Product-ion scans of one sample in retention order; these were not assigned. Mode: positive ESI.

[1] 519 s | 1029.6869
strong (>30%): 629.3646 699.4641 941.5990 942.6021 1029.6848
medium (5-30%): 335.2204 613.3687 741.4573 781.4866 853.5063

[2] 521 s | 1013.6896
strong (>30%): 925.6011 926.6043 1013.6904
medium (5-30%): 335.2146 517.3502 741.4821 753.4844 837.5088 908.6073 927.6140

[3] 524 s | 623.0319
strong (>30%): 477.9879 540.0052 558.0139 623.0319
medium (5-30%): 393.9705 413.9764 415.9709 455.9883 475.9928 541.0082

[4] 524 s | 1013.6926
strong (>30%): 559.4476 605.4600 851.5803 923.5842 925.5993 1011.6821 1013.6981
medium (5-30%): 335.2153 741.4689 797.4801

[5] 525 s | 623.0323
strong (>30%): 477.9885 540.0063 558.0169 623.0324
medium (5-30%): 393.9699 413.9765 415.9715 455.9878 475.9931 541.0063

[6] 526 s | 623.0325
strong (>30%): 477.9896 540.0049 558.0152 623.0304
medium (5-30%): 393.9709 413.9767 415.9719 455.9875 475.9935 541.0064

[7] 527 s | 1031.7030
strong (>30%): 769.4814 857.5751 943.6137 944.6152 1031.6978
medium (5-30%): 335.2205 475.2699 629.3636 813.4839 1029.6863

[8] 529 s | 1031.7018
strong (>30%): 943.6151 944.6188 1031.7061
medium (5-30%): 629.3673 741.4551 743.4762 783.4940 871.5873 901.5701 945.6187

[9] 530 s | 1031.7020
strong (>30%): 589.3308 741.4585 943.6132 944.6139 1031.7059
medium (5-30%): 603.3522 755.4769 871.5916 901.5638 903.5801

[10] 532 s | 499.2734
strong (>30%): 219.1754 499.2741
medium (5-30%): 97.1061 135.0839 162.0498 203.1413 240.2746 243.1752 496.5749 497.5389

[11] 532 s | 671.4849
strong (>30%): 431.2779 583.3936 584.4000
medium (5-30%): 209.1137 335.2191 391.2445 418.2716 542.3922 653.4781 671.4829

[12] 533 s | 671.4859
strong (>30%): 431.2808 542.3935 583.3945 584.4023
medium (5-30%): 153.0527 209.1145 223.1274 418.2667 653.4747 671.4834

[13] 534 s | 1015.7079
strong (>30%): 797.4869 927.6235 1013.6942 1015.7171
medium (5-30%): 571.3571 613.3745 855.5894 885.5719 925.6168 928.6285

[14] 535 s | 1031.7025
strong (>30%): 317.2061 335.2165 433.2531 575.3532 587.3631 669.3937 941.5950 942.5988 1029.6880 1031.7021

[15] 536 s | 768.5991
strong (>30%): 236.1493 474.3777 512.3581 734.5944 735.5926 750.5872 751.5900
medium (5-30%): 456.3682 475.3787 680.5092

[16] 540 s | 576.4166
strong (>30%): 363.1682 419.2356
medium (5-30%): 101.0720 121.1048 295.2969 307.1085 329.2092 354.3625 364.1753 475.3057

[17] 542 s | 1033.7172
strong (>30%): 743.4630 903.5832 904.5850 1033.7242
medium (5-30%): 405.2288 729.4559 769.4830 773.4448 873.6100 1030.6931

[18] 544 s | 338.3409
strong (>30%): 338.3393
medium (5-30%): 109.1017 110.1031 263.1413 270.2779 320.3289 321.3359
weak (<5%): 114.0952 124.1133 270.1352

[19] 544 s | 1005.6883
strong (>30%): 1005.6931
medium (5-30%): 501.3604 627.4666 661.4666 757.4835 811.5790 827.5829 841.5833 845.5767 917.6035

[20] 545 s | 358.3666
strong (>30%): 282.3145 284.3300
medium (5-30%): 283.3174 285.3334 355.4128 356.4138
weak (<5%): 226.2582 296.3327 300.3210 356.3397

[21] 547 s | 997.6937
strong (>30%): 335.2203 669.4006 739.4696 821.5172 822.5240 891.5955 909.6069 910.6100 911.6140 997.6965

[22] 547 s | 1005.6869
strong (>30%): 699.4943 845.5699 1005.6895
medium (5-30%): 237.1078 333.2014 501.3534 685.4615 686.4676 812.5707 846.5858

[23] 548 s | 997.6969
strong (>30%): 317.2087 335.2185 573.3753 645.3983 739.4786 821.5187 909.6144 910.6075 911.6306 997.7039

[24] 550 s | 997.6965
strong (>30%): 335.2162 629.3661 669.4011 781.4863 782.4916 869.5704 909.6061 910.6118 911.6174 997.6969

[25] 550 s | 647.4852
strong (>30%): 313.2729 391.2387 407.2681 463.3416 518.3929 519.3665 559.4033 560.3873
medium (5-30%): 211.0607 335.2229

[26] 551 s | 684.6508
strong (>30%): 264.2683 282.2785 300.2880
medium (5-30%): 252.2678 265.2524 283.2820 301.2921 648.6292 666.6351 667.6414

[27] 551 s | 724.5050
strong (>30%): 206.1900 549.3098 550.3124 605.3786 606.3756 623.3895 661.4356 662.4423 679.4513
medium (5-30%): 567.3234

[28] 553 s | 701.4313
strong (>30%): 701.4324
medium (5-30%): 123.1180 133.1051 159.1155 317.2051 319.2212 377.3218 529.3879 602.5276 603.5220

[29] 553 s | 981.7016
strong (>30%): 669.4760 741.4969 781.5110 805.5297 893.6121 894.6237 981.6975
medium (5-30%): 335.2192 875.5818 963.6812

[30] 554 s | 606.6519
strong (>30%): 606.6542
medium (5-30%): 195.0983 267.2707 268.2940 296.3338 323.3287
weak (<5%): 95.0845 270.3142 300.3270 604.6716

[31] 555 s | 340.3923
strong (>30%): 340.3944
weak (<5%): 113.0734 151.1154 296.3310 320.3368 322.3525 338.3518

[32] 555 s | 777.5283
strong (>30%): 433.3055 777.5239
medium (5-30%): 333.1984 369.2047 434.3029 577.3806 617.4260 689.4461 706.6321 707.6459

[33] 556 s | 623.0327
strong (>30%): 477.9891 540.0056 558.0173 623.0325
medium (5-30%): 393.9672 413.9795 455.9876 475.9917 541.0106 620.7072

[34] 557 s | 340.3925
strong (>30%): 340.3907
medium (5-30%): 323.3495
weak (<5%): 140.1418 270.2769 296.2729 298.3070 310.3368 322.3421 338.3341 338.3730

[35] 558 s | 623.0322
strong (>30%): 477.9882 540.0067 558.0156 620.7045 623.0307
medium (5-30%): 393.9702 413.9753 415.9698 455.9868 475.9928

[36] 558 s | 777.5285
strong (>30%): 433.3063 434.3094 617.4179 777.5311
medium (5-30%): 333.2023 615.4399 618.4208 631.4335 632.4409 743.5211

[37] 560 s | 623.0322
strong (>30%): 477.9899 540.0060 558.0157 623.0334
medium (5-30%): 393.9726 413.9795 415.9732 455.9866 475.9969 620.7053

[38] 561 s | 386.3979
strong (>30%): 282.3128 284.3279 300.3233
medium (5-30%): 283.3162 285.3323 301.3269 338.3791 368.3875 369.3886
weak (<5%): 386.3930

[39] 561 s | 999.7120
strong (>30%): 629.3644 781.4864 782.4806 823.5308 851.5626 911.6229 912.6256 999.7059
medium (5-30%): 824.5349 893.6080

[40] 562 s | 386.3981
strong (>30%): 282.3141 284.3310 300.3245
medium (5-30%): 283.3166 285.3341 301.3260 368.3871
weak (<5%): 286.3449 296.3412 383.4458

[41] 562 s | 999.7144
strong (>30%): 335.2165 405.2263 605.3643 629.3644 685.4651 781.4818 871.5818 911.6250 912.6334 999.7185

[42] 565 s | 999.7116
strong (>30%): 589.3381 629.3661 630.3674 685.4620 723.4374 741.4595 743.4712 871.5966 911.6159 999.7138

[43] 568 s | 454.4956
strong (>30%): 300.3244 301.3278
medium (5-30%): 282.3141 452.5166
weak (<5%): 125.0230 240.2739 284.3288 302.3424 340.3796 341.4011

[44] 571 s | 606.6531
strong (>30%): 606.6559
medium (5-30%): 267.2686 604.6742
weak (<5%): 284.3336 296.3300 323.3247 328.3521 352.3920 590.6705 604.6317

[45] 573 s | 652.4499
strong (>30%): 439.2053 495.2663 496.2655 551.3249 607.3842
medium (5-30%): 440.2106 552.3303 608.3981 648.7407 649.7387

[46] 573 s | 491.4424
strong (>30%): 491.4422
medium (5-30%): 489.3922 489.4280
weak (<5%): 242.2740 318.7943 318.9760 334.8036 338.3630 341.8491 367.4053

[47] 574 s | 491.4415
strong (>30%): 491.4410
medium (5-30%): 489.4247
weak (<5%): 202.1012 242.2924 267.1601 272.8167 307.1126 384.3426 433.4500 489.3700

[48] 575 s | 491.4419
strong (>30%): 491.4412
medium (5-30%): 489.4264
weak (<5%): 176.1096 199.1292 284.3251 340.4007 381.8183 400.3207 408.1815 489.3084

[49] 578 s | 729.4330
strong (>30%): 497.2770 498.2850
medium (5-30%): 120.9646 201.1290 219.0035 233.1514 234.1545 501.3542 599.3333 613.4866

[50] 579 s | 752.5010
strong (>30%): 201.1280 202.1321
medium (5-30%): 173.0970 240.9831 255.0007 313.0125 474.3770 509.2277 621.3115 735.5981

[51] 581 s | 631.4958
strong (>30%): 474.3128 530.3741 586.4380
medium (5-30%): 418.2510 475.3156 531.3766 587.4420
weak (<5%): 362.1903 419.2501 532.3874

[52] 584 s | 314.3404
strong (>30%): 282.3142 283.3188
medium (5-30%): 184.2083 212.2383 226.2493 244.2684 254.2890 268.3021 314.3373
weak (<5%): 284.3242

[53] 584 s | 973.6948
strong (>30%): 725.5037 796.5744 813.5925 814.6011 885.6005 886.6133 973.6864
medium (5-30%): 335.2187 701.4991 887.6052

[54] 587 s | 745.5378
strong (>30%): 335.2188 433.3071 434.3113 745.5368
medium (5-30%): 175.1183 336.2228 497.2732 657.4532 727.5299
weak (<5%): 605.4265

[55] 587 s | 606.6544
strong (>30%): 606.6520
medium (5-30%): 267.2707 282.3139 296.3261 323.3338 340.3923 352.3942
weak (<5%): 284.3293 604.6623 604.6857

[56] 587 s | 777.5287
strong (>30%): 433.3069 434.3100 492.3183 505.3321 777.5298
medium (5-30%): 435.3158 493.3332 524.3148 575.4124 661.4531

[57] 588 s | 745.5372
strong (>30%): 335.2170 433.3065 745.5408
medium (5-30%): 336.2232 434.3085 497.2765 498.2770 617.4090 657.4430 701.4366

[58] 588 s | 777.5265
strong (>30%): 433.3065 492.3179 505.3253
medium (5-30%): 251.1259 434.3081 493.3172 506.3235 524.3140 661.4540 777.5276

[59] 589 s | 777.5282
strong (>30%): 433.3053 492.3162
medium (5-30%): 434.3050 493.3212 505.3214 506.3358 575.4001 605.4086 661.4399 777.5211

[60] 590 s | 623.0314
strong (>30%): 475.9926 477.9897 540.0048 558.0138 620.7038 623.0306
medium (5-30%): 393.9677 413.9740 415.9688 455.9869

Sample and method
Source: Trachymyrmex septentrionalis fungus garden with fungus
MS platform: maXis
Study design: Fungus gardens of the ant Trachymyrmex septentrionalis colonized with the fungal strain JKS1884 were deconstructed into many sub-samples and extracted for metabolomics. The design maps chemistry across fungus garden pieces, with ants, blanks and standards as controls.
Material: fungus garden
Extract: dichloromethane-methanol 2:1
Strain: JKS1884
Method: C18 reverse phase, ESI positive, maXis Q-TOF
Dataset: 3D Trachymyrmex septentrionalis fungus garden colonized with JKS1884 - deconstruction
